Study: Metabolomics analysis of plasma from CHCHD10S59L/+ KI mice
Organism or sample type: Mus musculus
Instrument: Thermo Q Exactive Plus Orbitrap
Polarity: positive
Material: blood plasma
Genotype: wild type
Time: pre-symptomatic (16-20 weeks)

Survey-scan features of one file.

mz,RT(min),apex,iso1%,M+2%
247.093,11.47,4.2e5,11,-
442.221,11.47,3.2e5,23,-
442.766,11.48,8.3e5,50,-
622.301,11.48,3.1e5,35,16
124.087,11.48,4.4e5,10,-
271.591,11.49,3.6e5,22,-
448.211,11.50,8.9e5,22,-
566.311,11.51,3.4e5,24,-
504.829,11.52,1.9e6,69,-
512.826,11.52,1.0e6,58,-
484.795,11.52,3.9e5,62,-
496.341,11.53,9.9e5,-,-
520.341,11.53,5.4e5,-,-
524.826,11.53,3.6e5,64,-
61.041,11.54,5.3e5,-,-
520.341,11.56,2.1e6,29,-
524.373,11.56,1.2e6,28,-
522.357,11.56,7.8e5,24,-
544.341,11.56,6.1e5,-,-
216.064,11.56,5.5e5,-,-
533.327,11.57,5.8e5,-,-
325.250,11.57,4.6e5,15,-
303.885,11.57,3.4e5,-,-
485.784,11.58,3.2e5,55,-
428.750,11.59,9.7e5,59,-
438.227,11.60,8.0e5,25,-
471.769,11.61,4.7e5,-,-
114.067,11.61,1.4e6,-,-
223.989,11.61,1.1e6,-,-
204.124,11.61,1.1e6,-,-
170.118,11.61,8.5e5,-,-
160.134,11.61,4.3e5,-,-
81.046,11.61,4.2e5,-,-
113.072,11.61,4.1e5,-,-
86.097,11.61,3.7e5,-,-
200.973,11.61,3.6e5,-,-
184.986,11.61,3.5e5,-,-
111.056,11.61,3.4e5,-,-
186.957,11.61,3.0e5,-,-
129.066,11.61,3.0e5,-,-
462.227,11.62,4.0e5,26,-
496.341,11.63,1.3e6,28,-
212.104,11.63,5.6e5,11,-
524.373,11.63,5.0e5,-,-
100.076,11.65,3.5e5,-,-
469.771,11.65,5.5e5,60,-
448.766,11.65,3.9e5,51,-
442.221,11.66,1.7e6,-,-
608.321,11.67,6.1e5,-,-
443.225,11.67,3.5e5,-,-
132.077,11.68,1.0e6,-,-
204.124,11.68,4.5e5,-,-
495.787,11.69,7.2e5,58,-
428.750,11.70,1.2e6,41,-
496.341,11.70,1.1e6,-,-
520.341,11.70,7.0e5,-,-
524.373,11.70,3.8e5,-,-
513.787,11.72,3.6e5,69,-
496.341,11.73,7.7e5,-,-
86.061,11.73,5.3e5,-,-
484.777,11.73,3.7e5,-,-
489.805,11.73,3.3e5,-,-
441.758,11.73,3.2e5,-,-
470.779,11.74,8.5e5,53,-
496.795,11.74,9.4e5,61,-
141.066,11.76,7.7e5,-,-
515.803,11.76,4.7e5,28,-
476.779,11.76,3.1e5,59,-
511.818,11.78,5.3e5,60,-
496.341,11.79,9.9e5,-,-
520.341,11.79,4.6e5,-,-
524.373,11.79,4.2e5,-,-
104.108,11.80,2.2e6,-,-
162.113,11.80,1.7e6,8,-
132.077,11.80,1.4e6,-,-
204.124,11.80,6.9e5,-,-
144.102,11.80,4.7e5,-,-
170.118,11.80,3.9e5,-,-
471.768,11.81,5.1e5,52,-
463.789,11.81,4.3e5,56,-
691.014,11.82,4.8e5,-,-
434.195,11.83,5.7e5,23,-
496.341,11.84,1.7e6,-,-
520.341,11.84,1.0e6,-,-
412.211,11.84,1.4e6,18,3
496.341,11.86,8.6e5,-,-
455.756,11.86,8.8e5,57,-
440.242,11.86,3.1e5,-,-
470.797,11.88,2.2e6,57,-
496.341,11.89,1.0e6,26,-
520.341,11.89,6.7e5,-,-
471.800,11.89,4.2e5,-,-
478.222,11.89,4.1e5,24,-
455.791,11.91,3.3e5,48,-
483.805,11.92,4.4e5,53,-
497.802,11.92,4.0e5,66,-
243.184,11.93,3.4e5,35,-
424.211,11.94,1.6e6,23,-
61.041,11.94,5.5e5,-,-
474.782,11.96,6.9e5,54,-
463.789,11.96,5.3e5,53,-
482.779,11.97,1.4e6,60,-
86.061,11.97,5.1e5,-,-
132.077,11.97,3.4e5,-,-
464.761,11.97,5.1e5,46,-
570.342,11.98,7.2e5,29,-
489.787,11.98,4.0e5,-,-
448.766,11.98,3.7e5,52,-
469.771,12.00,6.5e5,-,-
470.273,12.01,4.1e5,-,-
449.756,12.02,4.0e5,55,-
112.076,12.02,5.1e5,-,-
485.784,12.02,3.7e5,35,-
460.766,12.02,3.2e5,72,-
114.092,12.02,4.9e5,-,-
495.771,12.03,7.1e5,27,-
462.800,12.04,1.1e6,50,-
428.206,12.04,8.9e5,18,-
468.237,12.04,7.5e5,21,-
449.774,12.04,8.1e5,52,-
496.272,12.04,4.2e5,46,-
322.643,12.04,3.1e5,48,-
463.771,12.06,3.3e5,62,-
492.792,12.06,3.5e5,-,-
276.120,12.06,4.1e5,14,-
496.341,12.06,3.6e5,-,-
495.787,12.08,9.0e5,58,-
467.774,12.08,4.5e5,63,-
84.960,12.09,1.0e6,-,-
470.778,12.09,3.8e5,-,-
496.341,12.10,1.2e6,-,-
496.795,12.10,1.3e6,-,-
497.296,12.12,7.3e5,41,-
457.784,12.12,7.0e5,32,-
456.764,12.13,5.5e5,57,-
474.782,12.14,1.9e6,53,-
469.771,12.14,6.1e5,-,-
496.341,12.15,6.1e5,-,-
448.784,12.16,4.2e5,12,-
495.281,12.16,3.2e5,-,-
483.786,12.16,6.6e5,53,-
143.997,12.16,6.0e5,-,-
485.784,12.16,3.2e5,-,-
72.082,12.17,5.2e5,-,-
86.061,12.17,5.2e5,-,-
470.273,12.17,3.3e5,-,-
494.779,12.18,4.5e5,-,-
453.758,12.19,4.6e5,-,-
484.776,12.20,3.7e5,66,-
208.040,12.20,5.8e5,-,-
86.061,12.22,5.5e5,7,-
143.997,12.22,5.4e5,-,-
112.076,12.23,4.7e5,-,-
448.784,12.27,2.4e6,16,-
125.987,12.27,2.2e6,4,-
497.802,12.27,6.1e5,60,-
72.082,12.27,5.1e5,-,-
471.768,12.27,5.1e5,56,-
464.761,12.27,4.5e5,25,-
473.773,12.27,3.4e5,61,-
481.755,12.27,1.6e6,59,-
184.074,12.27,5.7e5,-,-
470.778,12.27,5.7e5,52,-
221.111,12.27,3.1e5,-,-
449.286,12.28,1.2e6,8,-
455.792,12.28,4.2e5,-,-
143.997,12.29,6.1e5,-,-
479.278,12.29,3.6e5,-,-
185.024,12.30,3.3e5,-,-
478.777,12.31,6.5e5,-,-
490.794,12.31,4.5e5,-,-
485.785,12.31,3.6e5,47,-
489.787,12.31,7.6e5,54,-
449.756,12.31,7.2e5,60,-
471.787,12.31,4.1e5,-,-
86.061,12.32,5.5e5,-,-
112.076,12.34,5.2e5,-,-
86.061,12.35,4.7e5,-,-
469.283,12.35,3.7e5,-,-
476.273,12.35,7.1e5,-,-
468.781,12.36,7.3e5,-,-
456.764,12.36,5.5e5,60,-
482.779,12.36,2.3e6,59,-
461.774,12.36,1.9e6,55,-
476.779,12.37,9.7e5,48,-
143.997,12.37,5.7e5,-,-
441.758,12.38,2.3e6,17,-
454.766,12.38,8.6e5,50,-
503.784,12.38,3.2e5,-,-
442.260,12.39,1.2e6,31,-
162.113,12.39,5.0e5,-,-
480.764,12.40,6.4e5,60,-
460.766,12.41,6.9e5,-,-
86.061,12.41,5.4e5,-,-
461.268,12.43,3.2e5,-,-
474.764,12.44,3.0e5,54,-
496.341,12.44,1.2e6,-,-
476.797,12.44,3.1e5,-,-
148.043,12.45,1.5e6,6,6
205.083,12.45,5.2e5,9,-
398.195,12.46,1.7e6,18,3
408.180,12.46,6.3e5,-,-
72.082,12.47,5.4e5,-,-
114.092,12.48,5.2e5,-,-
143.997,12.49,4.6e5,-,-
440.751,12.50,7.3e5,60,-
483.787,12.51,1.6e6,59,-
457.264,12.51,4.3e5,-,-
86.061,12.51,5.4e5,-,-
162.113,12.51,2.5e6,7,-
132.077,12.51,1.6e6,-,-
114.067,12.51,1.0e6,-,-
204.124,12.51,8.5e5,-,-
144.102,12.51,6.5e5,-,-
223.989,12.51,5.6e5,-,-
170.118,12.51,5.5e5,-,-
303.885,12.51,4.5e5,-,-
81.046,12.51,4.0e5,-,-
111.056,12.51,3.9e5,-,-
143.082,12.51,3.9e5,-,-
349.019,12.51,3.8e5,-,-
160.134,12.51,3.4e5,-,-
138.055,12.51,3.3e5,-,-
113.072,12.51,3.1e5,-,-
456.763,12.53,8.8e5,17,-
422.195,12.53,7.5e5,26,-
496.341,12.54,3.6e5,-,-
471.769,12.54,4.4e5,-,-
475.771,12.55,1.7e6,61,-
477.785,12.56,3.1e5,-,-
496.341,12.56,8.8e5,-,-
462.781,12.56,8.0e5,62,-
520.341,12.56,5.1e5,-,-
524.373,12.56,3.7e5,-,-
476.779,12.57,1.2e6,-,-
481.771,12.57,3.2e5,46,-
114.067,12.58,1.6e6,-,-
170.118,12.58,9.0e5,9,-
223.989,12.58,8.6e5,-,-
303.885,12.58,7.7e5,-,-
81.046,12.58,6.6e5,-,-
74.072,12.58,5.6e5,-,-
186.957,12.58,5.0e5,-,-
113.072,12.58,4.8e5,-,-
349.019,12.58,4.6e5,9,-
105.111,12.58,3.5e5,-,-
184.986,12.58,3.3e5,-,-
132.077,12.58,2.0e6,-,-
143.082,12.58,5.3e5,-,-
160.134,12.58,5.1e5,-,-
200.973,12.58,3.3e5,-,-
173.093,12.58,3.3e5,-,-
128.951,12.58,3.1e5,-,-
461.756,12.59,1.4e6,51,-
477.281,12.59,6.3e5,23,-
496.341,12.60,6.1e5,-,-
520.341,12.60,4.1e5,-,-
204.124,12.60,1.2e6,8,-
462.763,12.60,9.6e5,60,-
144.102,12.60,7.7e5,-,-
138.055,12.60,3.7e5,-,-
158.118,12.60,3.7e5,-,-
99.056,12.60,3.2e5,-,-
59.061,12.60,3.1e5,-,-
111.056,12.61,4.7e5,-,-
489.769,12.62,1.0e6,-,-
464.761,12.62,6.6e5,65,-
450.269,12.62,4.5e5,27,-
453.758,12.62,4.1e5,-,-
496.341,12.66,5.5e5,-,-
490.271,12.66,5.4e5,-,-
520.342,12.66,3.2e5,-,-
448.260,12.66,1.1e6,-,-
496.341,12.68,3.5e5,-,-
265.113,12.68,4.3e5,-,-
290.133,12.68,3.4e5,17,-
162.113,12.69,2.2e6,7,-
132.077,12.69,1.3e6,4,-
204.124,12.69,8.9e5,11,-
144.102,12.69,5.7e5,10,-
170.118,12.69,5.1e5,8,-
303.885,12.69,4.6e5,-,-
111.056,12.69,3.7e5,-,-
160.134,12.69,3.7e5,-,-
143.082,12.69,3.5e5,-,-
138.055,12.69,3.4e5,-,-
74.072,12.69,3.4e5,-,-
349.019,12.69,3.3e5,-,-
496.341,12.70,9.1e5,-,-
520.341,12.70,5.4e5,30,-
524.373,12.70,3.8e5,-,-
266.161,12.71,3.0e5,-,-
230.151,12.72,6.8e5,14,-
496.341,12.72,1.2e6,29,-
440.751,12.72,9.1e5,-,-
520.342,12.72,7.2e5,34,-
524.373,12.72,4.5e5,-,-
303.885,12.73,3.3e5,-,-
441.252,12.73,4.3e5,-,-
447.758,12.77,2.0e6,-,-
469.771,12.77,1.3e6,55,-
476.273,12.77,4.3e5,-,-
394.164,12.78,6.1e5,17,-
112.076,12.78,5.1e5,-,-
446.750,12.79,3.7e5,57,-
483.769,12.80,4.1e5,-,-
162.113,12.82,1.6e6,7,-
132.077,12.83,7.5e5,-,-
204.124,12.83,6.5e5,-,-
86.061,12.83,5.2e5,-,-
144.102,12.83,4.2e5,11,-
170.118,12.83,3.8e5,11,-
303.885,12.83,3.0e5,-,-
438.190,12.84,5.9e5,19,-
462.763,12.85,2.0e6,49,-
455.756,12.86,8.1e5,56,-
468.764,12.86,4.5e5,57,-
496.341,12.86,1.1e6,24,-
520.341,12.86,6.2e5,31,-
524.373,12.86,3.3e5,-,-
448.748,12.87,3.7e5,59,-
408.180,12.87,6.5e5,20,-
463.767,12.87,3.4e5,-,-
490.777,12.88,5.3e5,-,-
436.253,12.89,5.6e5,-,-
104.108,12.91,9.8e5,-,-
162.113,12.91,5.4e5,-,-
489.331,12.91,4.3e5,58,-
476.779,12.91,3.3e5,-,-
435.753,12.91,2.4e6,6,-
449.769,12.91,8.1e5,-,-
114.067,12.91,5.4e5,-,-
470.779,12.91,4.8e5,-,-
244.166,12.92,3.9e5,12,-
496.341,12.92,7.6e5,26,-
114.092,12.92,4.4e5,-,-
520.341,12.92,4.2e5,-,-
524.373,12.92,3.3e5,-,-
112.076,12.93,4.3e5,-,-
132.077,12.94,3.9e5,-,-
434.768,12.95,1.5e6,54,-
112.076,12.95,4.7e5,-,-
114.092,12.95,4.4e5,8,-
384.179,12.95,3.5e5,24,-
471.769,12.96,5.6e5,66,-
112.076,12.97,4.8e5,-,-
86.061,12.98,5.6e5,-,-
482.779,13.00,4.7e5,54,-
464.761,13.01,5.3e5,48,-
288.156,13.01,3.5e5,11,-
70.066,13.02,3.8e5,-,-
454.748,13.03,7.1e5,49,-
496.341,13.04,3.3e5,-,-
461.756,13.04,6.9e5,55,-
157.170,13.06,1.1e6,11,-
496.341,13.07,5.0e5,28,-
132.077,13.08,3.2e5,-,-
104.108,13.08,7.7e5,7,-
433.761,13.08,3.7e5,38,-
455.756,13.09,5.7e5,52,-
112.076,13.09,5.1e5,8,-
475.771,13.12,1.1e6,59,-
427.761,13.12,8.2e5,52,-
83.061,13.13,1.3e6,5,3
496.341,13.16,1.0e6,27,-
520.341,13.16,5.6e5,32,-
282.280,13.16,4.2e5,18,-
524.373,13.16,3.1e5,-,-
461.756,13.16,6.8e5,54,-
162.113,13.18,5.7e5,-,-
112.076,13.18,4.5e5,-,-
104.108,13.19,1.0e6,-,-
132.077,13.19,3.0e5,-,-
382.164,13.20,6.2e5,-,-
496.341,13.20,4.0e5,-,-
400.211,13.21,5.9e5,16,-
413.745,13.22,3.9e5,18,-
244.166,13.22,3.5e5,12,-
355.012,13.22,3.1e5,-,-
219.098,13.22,1.6e6,9,-
70.066,13.22,3.9e5,-,-
496.341,13.26,6.5e5,26,-
520.341,13.26,3.3e5,-,-
60.045,13.30,4.8e5,-,-
162.113,13.31,5.6e5,-,-
496.341,13.31,3.9e5,21,-
132.077,13.31,3.5e5,-,-
427.743,13.34,5.6e5,-,-
496.341,13.36,5.4e5,-,-
111.075,13.36,4.7e5,-,-
112.088,13.37,4.8e5,-,-
61.041,13.39,5.9e5,-,-
157.080,13.40,2.0e6,-,-
111.075,13.40,7.0e5,-,-
476.779,13.40,3.3e5,48,-
468.764,13.40,3.1e5,54,-
413.745,13.41,2.2e6,45,-
461.756,13.41,1.7e6,55,-
496.341,13.41,6.7e5,29,-
455.756,13.41,5.3e5,-,-
